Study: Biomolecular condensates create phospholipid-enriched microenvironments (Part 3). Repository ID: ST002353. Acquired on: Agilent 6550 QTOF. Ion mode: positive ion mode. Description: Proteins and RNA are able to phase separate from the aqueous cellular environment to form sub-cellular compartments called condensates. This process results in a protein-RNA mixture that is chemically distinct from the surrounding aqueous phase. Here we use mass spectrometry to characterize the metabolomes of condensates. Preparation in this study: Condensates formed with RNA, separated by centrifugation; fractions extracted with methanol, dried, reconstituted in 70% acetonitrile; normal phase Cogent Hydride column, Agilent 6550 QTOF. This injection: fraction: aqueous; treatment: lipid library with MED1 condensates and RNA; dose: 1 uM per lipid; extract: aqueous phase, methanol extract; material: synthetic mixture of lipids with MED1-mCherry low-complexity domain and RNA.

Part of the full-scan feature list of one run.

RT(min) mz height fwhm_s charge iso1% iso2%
18.35 290.146 2.7e3 15 - - -
18.35 131.082 2.5e3 11 - - -
18.35 292.274 2.4e3 12 - - -
18.35 181.122 2.2e3 11 - - -
18.37 339.224 4.6e3 31 - - -
18.37 355.224 4.2e3 49 - - -
18.37 273.180 4.2e3 15 - - -
18.37 184.144 3.8e3 80 - - -
18.37 359.247 3.0e3 5 - - -
18.37 270.212 2.9e3 45 - - -
18.37 181.085 2.7e3 25 - - -
18.37 233.190 2.7e3 13 - - -
18.39 349.191 1.1e4 107 - - -
18.39 413.273 5.9e3 30 - - -
18.39 341.273 5.5e3 11 - - -
18.39 365.135 5.2e3 70 - - -
18.39 259.167 3.7e3 10 - - -
18.39 321.275 3.0e3 66 - - -
18.39 199.134 2.6e3 6 - - -
18.39 300.256 2.6e3 9 - - -
18.39 363.287 2.4e3 6 - - -
18.39 241.145 2.4e3 9 - - -
18.39 268.161 2.3e3 7 - - -
18.40 233.079 7.6e3 99 - - -
18.40 313.145 5.3e3 66 - - -
18.40 203.143 2.6e3 24 - - -
18.40 215.164 2.4e3 19 - - -
18.40 270.174 2.2e3 21 - - -
18.42 317.057 7.0e3 41 - - -
18.42 265.106 5.3e3 78 - - -
18.42 665.150 5.0e3 92 - - -
18.42 340.214 4.9e3 87 - - -
18.42 210.193 3.3e3 69 - - -
18.42 675.467 2.6e3 37 - - -
18.44 249.184 9.6e3 169 1 28 -
18.44 285.171 6.7e3 92 - - -
18.44 265.142 4.6e3 86 - - -
18.44 391.210 3.7e3 72 - - -
18.44 327.290 3.5e3 8 - - -
18.44 339.038 3.4e3 55 - - -
18.44 421.333 3.0e3 64 - - -
18.44 239.200 2.9e3 54 - - -
18.44 155.071 2.5e3 14 - - -
18.45 335.131 5.3e3 10 - - -
18.45 279.269 4.9e3 89 - - -
18.45 211.095 4.7e3 68 - - -
18.45 357.273 4.6e3 85 - - -
18.45 318.177 4.5e3 14 - - -
18.45 88.075 4.3e3 18 - - -
18.45 355.256 2.8e3 9 - - -
18.47 359.184 5.7e3 83 - - -
18.47 696.101 4.5e3 80 - - -
18.49 381.239 9.1e3 128 - - -
18.49 255.194 4.7e3 88 - - -
18.49 95.085 4.4e3 60 - - -
18.49 317.941 3.6e3 21 - - -
18.49 400.254 3.3e3 40 - - -
18.49 449.338 3.0e3 79 - - -
18.50 106.086 2.6e4 32 - - -
18.50 279.202 1.4e4 246 - - -
18.50 119.086 9.5e3 123 - - -
18.50 261.241 6.2e3 96 - - -
18.50 205.159 4.8e3 88 - - -
18.50 253.178 3.6e3 78 - - -
18.50 253.216 3.5e3 75 - - -
18.50 207.174 3.1e3 78 - - -
18.52 273.218 4.1e3 44 - - -
18.54 171.138 6.3e3 71 - - -
18.54 210.120 4.9e3 31 - - -
18.55 141.091 5.1e3 47 - - -
18.55 358.223 4.0e3 86 - - -
18.59 331.151 9.4e3 93 - - -
18.59 255.157 6.2e3 94 - - -
18.59 341.277 4.8e3 4 - - -
18.59 241.179 4.4e3 89 - - -
18.60 313.197 7.4e3 21 - - -
18.62 249.221 1.1e4 232 - - -
18.62 213.185 7.3e3 106 - - -
18.62 165.091 4.5e3 41 - - -
18.64 205.086 7.8e3 122 - - -
18.64 169.087 6.1e3 63 - - -
18.64 338.342 6.1e3 97 - - -
18.64 251.127 5.4e3 90 - - -
18.64 674.463 5.3e3 94 - - -
18.65 341.199 6.5e3 100 - - -
18.65 220.142 5.5e3 93 - - -
18.67 412.281 1.1e4 92 - - -
18.67 267.158 1.0e4 161 - - -
18.67 310.236 9.3e3 11 - - -
18.67 342.227 8.1e3 78 - - -
18.67 163.075 5.7e3 60 - - -
18.68 291.193 7.4e3 103 - - -
18.68 255.232 6.9e3 122 - - -
18.70 219.174 7.1e3 112 - - -
18.72 269.247 7.5e3 132 - - -
18.78 177.088 8.9e3 30 - - -
18.82 239.164 7.3e3 114 - - -
18.83 328.112 2.1e4 87 - - -
18.83 379.182 1.1e4 77 - - -
18.85 269.174 7.1e3 48 - - -
18.87 332.103 1.4e4 85 - - -
18.90 310.236 9.9e3 8 - - -
18.90 121.051 8.3e3 143 - - -
18.90 309.170 7.2e3 6 - - -
18.92 427.281 1.2e4 231 - - -
18.93 345.117 1.9e4 82 - - -
18.93 277.251 9.5e3 198 - - -
18.93 215.128 8.3e3 143 - - -
18.95 309.042 1.2e4 150 - - -
18.97 239.163 8.1e3 17 - - -
18.98 313.194 7.7e3 7 - - -
19.16 291.266 9.3e3 125 - - -
19.18 407.073 1.2e4 68 - - -
19.23 318.087 8.8e3 43 - - -
19.25 241.216 7.7e3 10 - - -
19.30 267.123 1.2e4 312 - - -
19.33 328.212 9.8e3 121 - - -
19.36 165.054 7.4e3 10 - - -
19.41 138.091 1.6e4 308 - - -
19.48 381.238 8.5e3 36 - - -
19.50 332.954 6.9e3 7 - - -
19.51 327.209 1.2e4 171 - - -
19.51 341.199 7.2e3 6 - - -
19.55 420.332 8.1e3 198 - - -
19.56 291.265 9.3e3 32 - - -
19.56 227.159 8.9e3 25 - - -
19.63 261.109 8.7e3 13 - - -
19.64 247.094 7.5e3 13 - - -
19.66 313.195 8.1e3 35 - - -
19.68 327.999 7.0e3 18 - - -
19.69 249.108 1.3e4 131 - - -
19.69 215.128 8.8e3 25 - - -
19.79 265.179 9.0e3 188 - - -
19.93 265.253 9.5e3 153 - - -
19.96 313.194 9.5e3 9 - - -
19.98 238.225 8.5e3 155 - - -
20.06 239.164 8.8e3 51 - - -
20.42 132.065 2.2e4 284 - - -
20.42 385.091 1.6e4 209 - - -
20.42 265.252 9.1e3 10 - - -
20.74 381.239 9.9e3 7 - - -
20.74 279.199 9.6e3 9 - - -
20.84 238.224 1.1e4 24 - - -
20.95 299.162 9.4e3 5 - - -
20.98 279.199 1.0e4 8 - - -
21.08 249.221 1.1e4 50 - - -
21.27 461.358 1.4e4 260 - - -
21.28 149.059 1.1e4 215 - - -
21.45 279.198 1.0e4 22 - - -
21.48 379.182 1.5e4 95 - - -
21.48 381.238 1.1e4 48 - - -
21.63 343.223 1.8e4 191 - - -
21.64 165.054 9.9e3 9 - - -
21.68 249.108 1.1e4 60 - - -
21.70 171.134 1.2e4 9 - - -
21.71 236.172 1.0e4 13 - - -
21.76 267.122 1.3e4 12 - - -
21.79 381.238 1.2e4 5 - - -
21.83 427.280 1.2e4 101 - - -
21.89 257.175 1.2e4 7 - - -
21.96 149.059 1.2e4 9 - - -
22.21 323.134 3.3e4 289 - - -
22.21 427.280 1.2e4 10 - - -
22.26 265.179 1.1e4 7 - - -
22.27 249.108 1.2e4 21 - - -
22.44 249.220 1.2e4 7 - - -
22.67 171.133 1.4e4 53 - - -
22.70 284.204 2.8e4 255 - - -
22.70 381.238 1.2e4 8 - - -
22.72 371.249 3.8e4 360 - - -
22.72 399.248 2.2e4 353 - - -
22.80 347.181 1.3e4 15 - - -
22.82 427.280 1.3e4 28 - - -
22.95 513.945 1.6e4 133 - - -
22.98 312.986 2.7e4 146 - - -
22.98 314.983 2.1e4 137 - - -
22.98 332.953 1.3e4 6 - - -
23.04 328.211 1.4e4 46 - - -
23.05 327.998 3.1e4 142 - - -
23.07 209.153 1.7e4 353 - - -
23.07 315.982 1.3e4 29 - - -
23.10 353.239 2.8e4 332 - - -
23.12 306.129 2.7e4 265 - - -
23.13 385.089 1.3e4 17 - - -
23.15 336.235 4.0e4 243 - - -
23.15 357.989 1.7e4 153 - - -
23.18 255.122 1.9e4 165 - - -
23.23 177.086 2.0e4 75 - - -
23.28 318.938 4.0e4 170 - - -
23.28 155.068 1.4e4 11 - - -
23.33 279.193 2.1e4 132 - - -
23.33 171.132 1.5e4 12 - - -
23.35 224.208 2.4e4 211 - - -
23.35 197.152 2.2e4 243 - - -
23.35 162.098 1.7e4 6 - - -
23.35 236.004 1.6e4 27 - - -
23.37 295.102 1.4e4 8 - - -
23.40 267.122 1.6e4 134 - - -
23.46 513.944 1.5e4 20 - - -
23.50 239.162 2.1e4 135 - - -
